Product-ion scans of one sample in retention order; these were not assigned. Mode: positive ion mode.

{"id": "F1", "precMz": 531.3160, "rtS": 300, "ms2": [[89.057, 21], [89.061, 41], [133.085, 100], [133.096, 17], [143.102, 12], [177.112, 32], [462.814, 17], [488.276, 13], [513.153, 20], [513.245, 15]]}

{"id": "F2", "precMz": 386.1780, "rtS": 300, "ms2": [[160.064, 2], [175.090, 9], [257.166, 100], [258.171, 12], [342.222, 7], [344.195, 3]]}

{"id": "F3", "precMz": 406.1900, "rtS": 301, "ms2": [[114.092, 4], [307.105, 2], [307.154, 7], [307.173, 2], [347.174, 4], [347.187, 9], [348.187, 3], [365.193, 100], [366.197, 7], [366.209, 6]]}

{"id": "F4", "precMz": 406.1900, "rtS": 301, "ms2": [[256.069, 3], [306.123, 2], [307.154, 8], [347.183, 7], [348.181, 2], [362.183, 2], [365.195, 100], [366.198, 13], [366.218, 4]]}

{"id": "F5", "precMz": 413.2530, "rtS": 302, "ms2": [[114.091, 100], [114.097, 39], [155.130, 25], [155.140, 24], [212.175, 25], [228.163, 36], [309.251, 24], [323.241, 43], [341.251, 30], [413.248, 25]]}

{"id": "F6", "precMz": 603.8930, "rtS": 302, "ms2": [[163.046, 70], [192.076, 61], [275.107, 100], [289.152, 64], [299.144, 59], [399.210, 59], [499.195, 55], [535.354, 68], [595.861, 64], [596.157, 77]]}

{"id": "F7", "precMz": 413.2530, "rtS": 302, "ms2": [[114.091, 100], [114.098, 44], [155.136, 40], [210.156, 18], [212.170, 22], [220.194, 22], [268.214, 22], [299.098, 24], [323.230, 24], [413.257, 18]]}

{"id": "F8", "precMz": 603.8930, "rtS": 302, "ms2": [[263.141, 64], [341.247, 63], [351.116, 63], [414.221, 74], [454.197, 62], [487.264, 100], [513.733, 64], [522.468, 68], [531.566, 54], [593.242, 72]]}

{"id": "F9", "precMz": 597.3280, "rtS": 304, "ms2": [[181.057, 39], [277.085, 44], [340.269, 100], [352.126, 41], [386.196, 66], [454.084, 60], [463.952, 48], [508.244, 38], [557.146, 63], [581.055, 81]]}

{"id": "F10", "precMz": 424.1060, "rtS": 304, "ms2": [[112.113, 9], [121.043, 8], [176.069, 44], [188.070, 12], [201.069, 10], [249.073, 23], [351.753, 13], [353.249, 20], [377.139, 100], [378.138, 23]]}

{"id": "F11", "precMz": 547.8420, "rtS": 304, "ms2": [[289.143, 58], [376.041, 53], [410.321, 60], [427.800, 55], [438.281, 70], [461.785, 72], [483.837, 100], [484.348, 65], [489.054, 62], [519.935, 65]]}

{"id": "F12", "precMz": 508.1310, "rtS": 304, "ms2": [[265.175, 2], [328.733, 5], [346.101, 100], [347.105, 16], [347.121, 4], [351.268, 3], [388.135, 3], [399.048, 3], [444.167, 3], [464.250, 3]]}

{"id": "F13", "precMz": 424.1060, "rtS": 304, "ms2": [[176.070, 85], [188.068, 19], [215.082, 13], [249.072, 24], [249.085, 12], [328.755, 22], [340.106, 11], [345.087, 10], [377.141, 100], [378.140, 11]]}

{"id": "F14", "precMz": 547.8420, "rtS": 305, "ms2": [[144.077, 88], [178.143, 50], [241.008, 64], [297.749, 100], [362.181, 62], [396.813, 66], [405.027, 65], [426.694, 62], [431.094, 52], [483.833, 57]]}

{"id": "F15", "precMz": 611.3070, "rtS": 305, "ms2": [[381.303, 23], [412.082, 22], [489.654, 23], [494.709, 29], [551.171, 22], [575.132, 29], [593.251, 27], [594.371, 26], [597.420, 100]]}

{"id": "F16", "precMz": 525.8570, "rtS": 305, "ms2": [[114.093, 88], [189.142, 61], [210.145, 55], [228.160, 52], [229.162, 43], [268.215, 57], [321.184, 52], [324.755, 100], [340.254, 51], [381.302, 58]]}

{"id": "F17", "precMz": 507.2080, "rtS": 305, "ms2": [[144.048, 15], [201.107, 13], [346.105, 100], [408.291, 22], [425.110, 13], [436.665, 15], [444.338, 12], [449.246, 14], [489.192, 27], [498.835, 12]]}

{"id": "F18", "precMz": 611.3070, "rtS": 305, "ms2": [[160.051, 75], [233.055, 65], [452.108, 71], [496.196, 100], [503.279, 74], [525.899, 69], [568.252, 65], [593.068, 83], [594.145, 68], [594.270, 82]]}

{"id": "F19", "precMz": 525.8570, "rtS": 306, "ms2": [[114.094, 74], [227.178, 44], [228.159, 89], [268.212, 97], [324.758, 35], [333.266, 31], [340.750, 30], [381.304, 100], [460.343, 57], [467.336, 45]]}

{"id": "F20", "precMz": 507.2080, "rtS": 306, "ms2": [[110.078, 100], [345.099, 76], [346.098, 67], [346.112, 98], [383.097, 66], [394.249, 70], [415.209, 68], [449.248, 70], [489.211, 65], [490.153, 76]]}

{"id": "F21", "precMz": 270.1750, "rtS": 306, "ms2": [[74.027, 25], [83.085, 22], [99.085, 18], [114.091, 49], [115.113, 21], [142.120, 17], [156.105, 100], [170.154, 18], [193.997, 20], [225.055, 38]]}

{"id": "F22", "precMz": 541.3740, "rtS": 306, "ms2": [[114.091, 93], [228.156, 34], [228.168, 58], [340.259, 28], [341.243, 100], [342.250, 47], [396.323, 76], [397.308, 36], [523.386, 80], [524.374, 49]]}

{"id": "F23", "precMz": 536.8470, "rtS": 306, "ms2": [[114.091, 43], [210.152, 39], [289.135, 100], [351.259, 38], [351.748, 63], [408.289, 77], [408.781, 26], [464.329, 43], [464.830, 85], [465.333, 50]]}

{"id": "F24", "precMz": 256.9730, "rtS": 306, "ms2": [[129.071, 14], [161.037, 14], [175.085, 17], [185.058, 28], [211.041, 17], [213.048, 36], [213.057, 100], [214.062, 18], [239.030, 11], [239.042, 13]]}

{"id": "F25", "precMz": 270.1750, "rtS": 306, "ms2": [[74.025, 100], [83.086, 36], [114.086, 25], [114.102, 29], [115.115, 17], [142.118, 20], [156.098, 34], [156.105, 50], [156.114, 34], [197.066, 18]]}

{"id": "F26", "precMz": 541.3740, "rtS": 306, "ms2": [[114.091, 100], [227.174, 31], [228.158, 42], [279.207, 34], [341.240, 45], [396.319, 52], [410.296, 30], [410.311, 31], [523.388, 71], [524.389, 38]]}

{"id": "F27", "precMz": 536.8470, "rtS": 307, "ms2": [[114.088, 44], [289.138, 74], [335.748, 41], [392.293, 39], [407.789, 43], [408.273, 49], [408.781, 38], [464.333, 62], [464.827, 100], [465.327, 51]]}

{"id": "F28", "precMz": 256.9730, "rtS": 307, "ms2": [[157.066, 25], [160.075, 16], [161.038, 17], [175.085, 26], [185.064, 48], [211.035, 19], [212.048, 13], [213.053, 100], [213.062, 36], [239.031, 15]]}

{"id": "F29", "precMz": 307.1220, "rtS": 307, "ms2": [[99.059, 99], [114.102, 39], [116.039, 26], [181.131, 100], [181.141, 35], [249.123, 33], [261.115, 29], [263.214, 52], [289.141, 30], [289.153, 27]]}

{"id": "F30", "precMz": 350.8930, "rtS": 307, "ms2": [[96.089, 54], [100.115, 41], [114.090, 100], [114.100, 30], [148.127, 21], [182.154, 20], [196.167, 26], [205.059, 21], [211.159, 20], [213.201, 26]]}

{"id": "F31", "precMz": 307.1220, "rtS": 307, "ms2": [[99.054, 37], [99.059, 20], [164.107, 19], [166.120, 14], [181.136, 72], [190.017, 17], [241.118, 20], [249.110, 61], [263.213, 100], [264.220, 17]]}

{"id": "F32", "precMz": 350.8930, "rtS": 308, "ms2": [[96.088, 24], [100.114, 40], [114.091, 100], [141.114, 30], [148.122, 49], [182.154, 25], [210.153, 41], [213.193, 23], [311.181, 28], [311.194, 27]]}

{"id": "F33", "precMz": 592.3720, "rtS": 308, "ms2": [[89.062, 17], [133.087, 100], [177.109, 23], [195.131, 11], [511.797, 10], [557.255, 13], [575.366, 31], [575.386, 11], [576.130, 15], [576.367, 11]]}

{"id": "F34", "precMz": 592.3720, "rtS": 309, "ms2": [[89.061, 40], [133.083, 100], [133.091, 22], [143.106, 24], [177.111, 30], [187.133, 30], [268.165, 16], [423.192, 18], [516.681, 13], [575.371, 14]]}

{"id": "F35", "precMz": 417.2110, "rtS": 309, "ms2": [[89.058, 69], [102.099, 28], [133.086, 58], [144.076, 42], [177.110, 23], [301.083, 26], [305.250, 28], [361.225, 30], [400.177, 24], [417.209, 100]]}

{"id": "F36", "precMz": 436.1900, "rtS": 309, "ms2": [[234.111, 50], [253.153, 67], [336.190, 59], [370.181, 64], [377.183, 67], [411.813, 54], [418.196, 57], [418.289, 59], [419.150, 79], [419.192, 100]]}

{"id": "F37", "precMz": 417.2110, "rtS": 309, "ms2": [[89.056, 75], [89.061, 87], [114.092, 75], [114.101, 67], [133.089, 54], [229.110, 52], [232.124, 35], [254.855, 49], [332.136, 65], [417.210, 100]]}

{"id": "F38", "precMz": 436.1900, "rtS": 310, "ms2": [[142.121, 68], [183.066, 63], [207.064, 70], [208.196, 65], [246.036, 63], [260.183, 65], [391.081, 100], [401.062, 73], [419.204, 89], [428.970, 79]]}

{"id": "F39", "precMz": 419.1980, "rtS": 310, "ms2": [[114.092, 11], [207.066, 5], [303.175, 5], [352.759, 4], [361.220, 100], [361.245, 5], [362.222, 19]]}

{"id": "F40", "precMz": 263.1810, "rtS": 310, "ms2": [[99.054, 76], [99.059, 45], [108.051, 14], [121.038, 8], [146.115, 18], [164.109, 21], [181.133, 100], [181.146, 16], [181.917, 8], [182.141, 13]]}

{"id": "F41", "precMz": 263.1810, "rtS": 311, "ms2": [[99.054, 28], [99.062, 37], [114.095, 15], [132.087, 17], [136.043, 16], [149.029, 16], [165.126, 26], [181.121, 20], [181.135, 100], [182.144, 48]]}

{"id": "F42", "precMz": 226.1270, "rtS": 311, "ms2": [[157.084, 4], [157.092, 13], [170.093, 5], [182.103, 4], [196.113, 57], [197.109, 5], [197.120, 4], [210.128, 29], [210.139, 17], [211.135, 100]]}

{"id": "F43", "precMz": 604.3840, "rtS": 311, "ms2": [[89.065, 61], [276.732, 67], [316.130, 71], [341.243, 74], [401.213, 62], [461.030, 100], [473.974, 66], [511.260, 72], [564.215, 62], [596.276, 61]]}

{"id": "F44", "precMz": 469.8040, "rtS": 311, "ms2": [[114.093, 100], [209.163, 31], [212.169, 40], [228.157, 62], [268.211, 48], [324.754, 33], [326.274, 30], [326.288, 30], [370.227, 36], [397.803, 36]]}

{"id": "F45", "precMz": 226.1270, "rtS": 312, "ms2": [[144.087, 11], [157.088, 35], [170.099, 33], [182.095, 11], [182.111, 17], [196.111, 100], [196.121, 25], [197.121, 11], [210.128, 89], [211.137, 95]]}

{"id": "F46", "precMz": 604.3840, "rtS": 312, "ms2": [[471.044, 44], [502.707, 63], [522.678, 47], [595.424, 100]]}

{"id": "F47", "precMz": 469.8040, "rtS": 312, "ms2": [[114.092, 100], [210.147, 28], [228.161, 42], [229.099, 17], [245.188, 16], [268.214, 25], [268.717, 21], [324.755, 58], [341.245, 24], [370.230, 16]]}

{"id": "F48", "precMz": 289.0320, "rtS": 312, "ms2": [[91.059, 6], [144.081, 6], [167.034, 100], [189.140, 16], [201.983, 5], [207.057, 6], [207.154, 8], [208.141, 5], [243.145, 4], [261.060, 4]]}

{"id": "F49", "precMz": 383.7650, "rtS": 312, "ms2": [[100.114, 51], [114.094, 100], [148.126, 18], [166.119, 17], [210.151, 26], [220.186, 26], [243.135, 33], [243.145, 86], [266.210, 24], [285.078, 24]]}

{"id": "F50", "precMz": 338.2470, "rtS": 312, "ms2": [[112.113, 67], [147.115, 10], [175.053, 9], [175.084, 18], [211.181, 18], [238.098, 10], [257.130, 100], [257.141, 39], [269.085, 12], [321.223, 21]]}

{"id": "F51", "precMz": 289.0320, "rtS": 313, "ms2": [[95.066, 6], [128.972, 7], [164.000, 7], [167.034, 100], [167.048, 17], [168.040, 15], [177.069, 8], [189.146, 6], [192.034, 12], [207.063, 14]]}

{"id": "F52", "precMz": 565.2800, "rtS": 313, "ms2": [[114.094, 100], [207.068, 73], [375.186, 39], [409.288, 50], [438.303, 75], [491.269, 39], [492.171, 41], [505.151, 57], [508.447, 82], [512.115, 58]]}

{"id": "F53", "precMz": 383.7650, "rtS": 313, "ms2": [[114.091, 100], [196.171, 47], [209.164, 29], [210.144, 27], [210.153, 43], [212.127, 22], [213.198, 43], [243.139, 52], [261.145, 29], [344.681, 22]]}

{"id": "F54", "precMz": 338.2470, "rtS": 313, "ms2": [[112.111, 18], [138.059, 9], [145.056, 9], [145.108, 7], [160.039, 8], [212.132, 11], [256.132, 9], [257.102, 9], [257.128, 100], [257.138, 36]]}

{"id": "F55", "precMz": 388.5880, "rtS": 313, "ms2": [[96.080, 22], [113.102, 21], [114.093, 100], [155.138, 17], [164.144, 16], [220.183, 16], [220.193, 14], [243.147, 21], [245.193, 17], [322.254, 17]]}

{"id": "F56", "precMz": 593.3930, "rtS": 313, "ms2": [[408.286, 42], [464.331, 31], [464.826, 58], [465.321, 31], [465.338, 23], [520.871, 36], [521.371, 100], [521.875, 58], [584.405, 28], [593.384, 25]]}

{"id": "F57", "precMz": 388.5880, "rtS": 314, "ms2": [[114.089, 100], [114.097, 22], [130.077, 12], [132.113, 13], [209.165, 21], [213.198, 18], [213.206, 13], [247.150, 12], [326.283, 14], [360.080, 11]]}

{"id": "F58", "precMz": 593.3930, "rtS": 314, "ms2": [[311.113, 57], [311.125, 71], [407.795, 80], [464.334, 70], [464.833, 100], [520.880, 98], [521.370, 95], [521.869, 69], [522.365, 54], [584.907, 81]]}

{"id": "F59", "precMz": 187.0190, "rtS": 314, "ms2": [[114.028, 9], [114.038, 12], [132.048, 17], [141.044, 100], [143.088, 5], [159.069, 10], [159.105, 4], [160.065, 8], [169.036, 6], [169.047, 6]]}

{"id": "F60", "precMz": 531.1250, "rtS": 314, "ms2": [[289.137, 100], [290.141, 13], [451.191, 11], [452.194, 4]]}

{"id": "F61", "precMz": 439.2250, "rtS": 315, "ms2": [[89.059, 100], [114.091, 53], [133.086, 46], [144.073, 28], [177.111, 23], [182.152, 35], [182.165, 24], [337.075, 32], [375.201, 25], [439.223, 27]]}

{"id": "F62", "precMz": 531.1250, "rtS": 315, "ms2": [[289.137, 100], [290.142, 14], [290.154, 4], [451.192, 15], [452.203, 5]]}

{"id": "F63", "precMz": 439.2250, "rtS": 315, "ms2": [[89.061, 87], [114.092, 22], [133.086, 100], [144.073, 27], [144.084, 18], [177.117, 18], [323.247, 21], [341.243, 18], [394.260, 27], [439.231, 39]]}

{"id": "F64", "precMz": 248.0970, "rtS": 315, "ms2": [[83.085, 5], [93.033, 2], [121.030, 13], [130.029, 40], [131.032, 4], [148.039, 36], [149.024, 100], [150.029, 5]]}

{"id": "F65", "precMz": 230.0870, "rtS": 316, "ms2": [[82.070, 11], [102.035, 7], [104.056, 5], [128.153, 6], [130.028, 100], [130.068, 5], [143.096, 7], [148.039, 35], [200.148, 10], [215.161, 6]]}

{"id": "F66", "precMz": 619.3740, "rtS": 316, "ms2": [[89.060, 37], [99.085, 8], [133.086, 100], [134.089, 9], [143.105, 10], [177.112, 35], [239.146, 12], [239.159, 10], [269.228, 9], [283.177, 10]]}

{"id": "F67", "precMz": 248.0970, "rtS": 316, "ms2": [[83.089, 2], [102.041, 5], [121.030, 10], [130.030, 44], [148.038, 37], [148.047, 7], [149.023, 100], [149.046, 2], [150.027, 6]]}

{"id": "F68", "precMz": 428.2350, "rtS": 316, "ms2": [[102.075, 65], [204.079, 100], [217.142, 68], [257.092, 64], [271.203, 71], [312.177, 84], [329.086, 75], [368.238, 95], [410.247, 74], [411.270, 85]]}

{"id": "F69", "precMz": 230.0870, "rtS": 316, "ms2": [[102.035, 18], [107.065, 6], [130.029, 100], [146.097, 6], [148.037, 23], [148.045, 25], [148.089, 8], [157.068, 7], [188.076, 8], [215.076, 9]]}

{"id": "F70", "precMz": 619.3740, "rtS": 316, "ms2": [[89.057, 22], [99.080, 18], [129.099, 12], [133.087, 100], [177.111, 18], [177.121, 31], [587.281, 15], [604.405, 21], [613.053, 32], [619.367, 21]]}

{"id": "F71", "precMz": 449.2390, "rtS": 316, "ms2": [[107.061, 57], [201.070, 57], [228.169, 55], [271.254, 66], [306.047, 59], [326.161, 59], [366.158, 63], [414.145, 61], [428.791, 61], [432.066, 100]]}

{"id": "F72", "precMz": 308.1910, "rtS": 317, "ms2": [[122.063, 2], [136.075, 4], [179.129, 2], [262.215, 9], [290.212, 100], [291.218, 14]]}

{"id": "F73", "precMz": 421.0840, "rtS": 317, "ms2": [[149.023, 31], [171.002, 8], [207.066, 70], [208.067, 7], [229.048, 100], [230.051, 9], [265.108, 25], [317.066, 4], [363.182, 4], [403.088, 5]]}

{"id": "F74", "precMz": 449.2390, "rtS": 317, "ms2": [[112.115, 39], [114.091, 58], [130.066, 39], [210.149, 41], [226.148, 56], [283.691, 43], [304.203, 54], [319.723, 100]]}

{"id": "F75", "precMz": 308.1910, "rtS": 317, "ms2": [[136.081, 3], [179.130, 5], [262.218, 10], [290.212, 100], [291.216, 15]]}

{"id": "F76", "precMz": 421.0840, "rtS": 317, "ms2": [[149.024, 27], [150.028, 4], [171.007, 18], [207.056, 10], [207.068, 45], [215.052, 4], [229.048, 100], [265.112, 6], [268.209, 4], [404.072, 5]]}

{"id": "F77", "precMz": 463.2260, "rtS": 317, "ms2": [[114.096, 15], [135.084, 14], [216.842, 24], [262.166, 15], [265.114, 13], [331.158, 17], [335.177, 19], [363.172, 13], [405.248, 100], [445.106, 15]]}

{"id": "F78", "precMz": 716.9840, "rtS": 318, "ms2": [[259.082, 1], [313.182, 1], [362.069, 1], [440.080, 1], [518.862, 1], [551.210, 1], [558.832, 1], [638.100, 1], [700.163, 2], [716.993, 100]]}

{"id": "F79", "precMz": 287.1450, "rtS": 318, "ms2": [[121.033, 8], [123.057, 25], [149.027, 12], [172.063, 21], [187.088, 100], [188.086, 14], [201.057, 15], [243.130, 8], [269.169, 28], [270.174, 11]]}

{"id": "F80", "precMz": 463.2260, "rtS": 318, "ms2": [[114.093, 19], [175.066, 12], [196.173, 19], [210.149, 18], [335.182, 18], [363.166, 18], [363.183, 17], [389.819, 13], [392.792, 13], [405.247, 100]]}

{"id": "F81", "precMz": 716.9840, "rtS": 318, "ms2": [[204.063, 44], [376.167, 47], [467.303, 100], [503.134, 53], [675.324, 62], [680.116, 48], [695.171, 65], [700.287, 57], [709.975, 46], [711.731, 70]]}

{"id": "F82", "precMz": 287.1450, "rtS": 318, "ms2": [[122.104, 19], [149.026, 23], [187.089, 100], [188.098, 39], [190.040, 10], [205.061, 21], [205.135, 30], [206.074, 10], [254.144, 10], [269.176, 46]]}

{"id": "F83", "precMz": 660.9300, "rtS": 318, "ms2": [[536.768, 86], [572.690, 80], [623.335, 100], [644.177, 74]]}

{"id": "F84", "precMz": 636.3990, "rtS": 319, "ms2": [[89.059, 22], [113.106, 14], [133.087, 100], [143.109, 13], [177.112, 46], [187.137, 13], [231.161, 44], [251.162, 14], [319.210, 17], [619.398, 85]]}

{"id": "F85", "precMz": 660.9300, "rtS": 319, "ms2": [[86.099, 59], [633.339, 100]]}

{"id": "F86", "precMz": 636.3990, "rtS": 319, "ms2": [[89.058, 40], [133.085, 100], [133.091, 42], [187.135, 26], [231.161, 29], [381.248, 20], [619.378, 26], [619.420, 14], [627.412, 13], [627.431, 14]]}

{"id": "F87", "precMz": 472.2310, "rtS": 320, "ms2": [[472.256, 100]]}

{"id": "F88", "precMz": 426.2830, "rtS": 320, "ms2": [[114.093, 100], [155.129, 21], [196.171, 13], [210.150, 17], [213.200, 17], [228.157, 13], [228.167, 19], [268.211, 17], [322.251, 11], [326.273, 16]]}

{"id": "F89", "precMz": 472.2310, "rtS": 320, "ms2": [[472.256, 100]]}

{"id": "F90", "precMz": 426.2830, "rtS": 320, "ms2": [[114.092, 100], [196.174, 16], [209.164, 18], [210.151, 18], [220.186, 20], [228.159, 31], [268.212, 26], [323.236, 18], [326.276, 15], [326.291, 23]]}

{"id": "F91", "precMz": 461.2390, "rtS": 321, "ms2": [[89.061, 89], [114.091, 23], [116.076, 20], [133.087, 100], [134.089, 19], [144.077, 49], [177.112, 37], [177.122, 23], [221.147, 25], [391.183, 20]]}

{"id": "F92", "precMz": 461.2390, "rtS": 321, "ms2": [[89.061, 100], [114.092, 19], [133.088, 88], [134.090, 16], [144.075, 45], [177.117, 24], [221.141, 15], [230.238, 21], [358.991, 16], [421.155, 19]]}

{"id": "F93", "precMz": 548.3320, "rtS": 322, "ms2": [[245.143, 100], [332.267, 86], [354.086, 70], [391.269, 70], [447.148, 84], [484.341, 100]]}

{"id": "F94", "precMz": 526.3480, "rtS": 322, "ms2": [[114.092, 98], [196.174, 28], [210.150, 100], [228.157, 59], [268.216, 37], [268.717, 25], [275.205, 31], [324.760, 73], [341.246, 49], [388.295, 26]]}

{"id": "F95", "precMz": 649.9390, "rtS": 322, "ms2": [[464.832, 27], [521.363, 29], [521.878, 27], [577.910, 53], [578.414, 71], [584.405, 28], [586.431, 40], [640.949, 100], [641.448, 84], [641.948, 42]]}

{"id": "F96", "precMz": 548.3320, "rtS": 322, "ms2": [[114.094, 66], [178.003, 83], [321.275, 74], [324.770, 65], [422.202, 90], [484.321, 79], [506.217, 74], [523.376, 100]]}

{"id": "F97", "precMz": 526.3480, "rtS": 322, "ms2": [[114.093, 100], [196.176, 42], [209.163, 38], [210.149, 85], [228.160, 64], [268.226, 67], [322.257, 41], [324.756, 42], [341.244, 43], [388.289, 46]]}

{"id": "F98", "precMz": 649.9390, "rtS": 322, "ms2": [[464.331, 26], [520.881, 34], [521.359, 27], [577.414, 53], [577.913, 81], [578.406, 50], [586.419, 26], [640.942, 33], [641.449, 100], [641.944, 51]]}

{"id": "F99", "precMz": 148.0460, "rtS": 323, "ms2": [[77.040, 3], [89.040, 33], [90.046, 31], [91.054, 23], [91.061, 6], [104.049, 58], [105.059, 11], [117.058, 100], [118.065, 3], [133.049, 4]]}

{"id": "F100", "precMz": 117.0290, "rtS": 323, "ms2": [[89.039, 100], [90.046, 49], [91.051, 4], [91.057, 2]]}

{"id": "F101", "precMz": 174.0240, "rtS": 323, "ms2": [[103.043, 100], [104.026, 13], [104.046, 9], [114.034, 19], [115.042, 96], [116.045, 9], [133.051, 16], [143.038, 35], [159.033, 12], [160.063, 92]]}

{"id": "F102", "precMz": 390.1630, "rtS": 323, "ms2": [[105.070, 19], [119.084, 23], [147.119, 21], [162.057, 38], [180.066, 100], [180.076, 19], [191.036, 29], [208.060, 28], [209.045, 70], [226.069, 33]]}

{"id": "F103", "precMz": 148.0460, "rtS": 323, "ms2": [[89.038, 31], [90.046, 37], [91.054, 23], [104.050, 62], [105.057, 16], [116.045, 3], [116.053, 6], [117.057, 100], [118.060, 5], [133.051, 5]]}

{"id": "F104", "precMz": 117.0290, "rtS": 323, "ms2": [[89.039, 100], [90.046, 39], [91.052, 4]]}

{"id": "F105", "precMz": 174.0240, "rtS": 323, "ms2": [[103.042, 43], [105.057, 9], [114.034, 10], [115.042, 37], [133.052, 20], [133.059, 8], [143.038, 14], [159.031, 10], [159.055, 13], [160.063, 100]]}

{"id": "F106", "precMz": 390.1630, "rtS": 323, "ms2": [[81.070, 13], [121.101, 13], [123.117, 25], [147.118, 29], [162.057, 41], [180.066, 100], [191.034, 20], [208.060, 16], [209.046, 63], [226.072, 41]]}

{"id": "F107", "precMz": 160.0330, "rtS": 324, "ms2": [[104.049, 93], [105.057, 100], [114.033, 21], [115.040, 9], [116.049, 12], [132.068, 15], [133.053, 49], [141.045, 89], [142.049, 9], [144.044, 12]]}

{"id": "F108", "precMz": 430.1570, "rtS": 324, "ms2": [[114.091, 19], [115.096, 8], [223.126, 21], [223.138, 17], [248.054, 94], [372.180, 7], [386.189, 10], [394.165, 14], [412.174, 100], [413.178, 26]]}

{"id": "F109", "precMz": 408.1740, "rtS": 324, "ms2": [[105.071, 17], [123.118, 21], [147.119, 33], [162.056, 17], [180.065, 100], [191.034, 20], [208.062, 29], [209.045, 68], [226.072, 54], [326.179, 17]]}

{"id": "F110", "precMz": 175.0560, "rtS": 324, "ms2": [[104.050, 5], [105.057, 9], [132.068, 5], [133.053, 26], [141.044, 3], [159.055, 11], [160.063, 100], [161.067, 7]]}

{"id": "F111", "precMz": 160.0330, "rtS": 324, "ms2": [[104.050, 92], [105.057, 100], [114.034, 26], [115.041, 11], [116.051, 10], [131.059, 11], [132.068, 14], [133.052, 43], [141.045, 94], [144.045, 11]]}

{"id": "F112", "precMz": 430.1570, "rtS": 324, "ms2": [[114.090, 29], [223.121, 13], [223.132, 74], [228.163, 10], [248.052, 99], [248.065, 19], [382.106, 9], [412.162, 35], [412.176, 100], [413.181, 12]]}

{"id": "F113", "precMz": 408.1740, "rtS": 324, "ms2": [[81.070, 12], [123.117, 18], [147.117, 20], [162.055, 31], [180.066, 100], [191.035, 14], [208.061, 35], [209.045, 62], [226.071, 49], [326.182, 11]]}

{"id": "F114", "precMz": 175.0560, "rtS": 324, "ms2": [[104.048, 3], [105.057, 9], [132.068, 7], [133.052, 30], [141.045, 2], [159.056, 12], [160.063, 100], [161.066, 9]]}

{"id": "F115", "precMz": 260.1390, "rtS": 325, "ms2": [[149.067, 15], [150.089, 27], [161.068, 82], [162.061, 22], [162.070, 68], [163.071, 68], [176.090, 21], [177.094, 100], [178.096, 68], [245.146, 19]]}

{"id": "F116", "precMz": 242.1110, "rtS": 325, "ms2": [[133.047, 11], [133.054, 17], [133.063, 9], [145.051, 12], [146.060, 86], [159.051, 9], [159.061, 16], [160.063, 100], [161.069, 9], [187.084, 10]]}

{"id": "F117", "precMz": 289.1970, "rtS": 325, "ms2": [[107.059, 6], [125.071, 70], [126.075, 5], [162.127, 6], [189.138, 7], [190.124, 49], [192.138, 4], [207.150, 100], [208.150, 5], [208.164, 5]]}

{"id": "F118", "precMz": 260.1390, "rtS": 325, "ms2": [[149.089, 17], [161.068, 46], [162.068, 100], [162.079, 28], [163.068, 22], [163.076, 31], [176.094, 51], [177.089, 24], [177.100, 30], [178.095, 71]]}

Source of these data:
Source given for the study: cover crops
Preparation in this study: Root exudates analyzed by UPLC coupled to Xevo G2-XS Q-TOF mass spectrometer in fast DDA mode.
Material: root exudate
Study: CoverCrop RootExudates LCMS/MS DDA
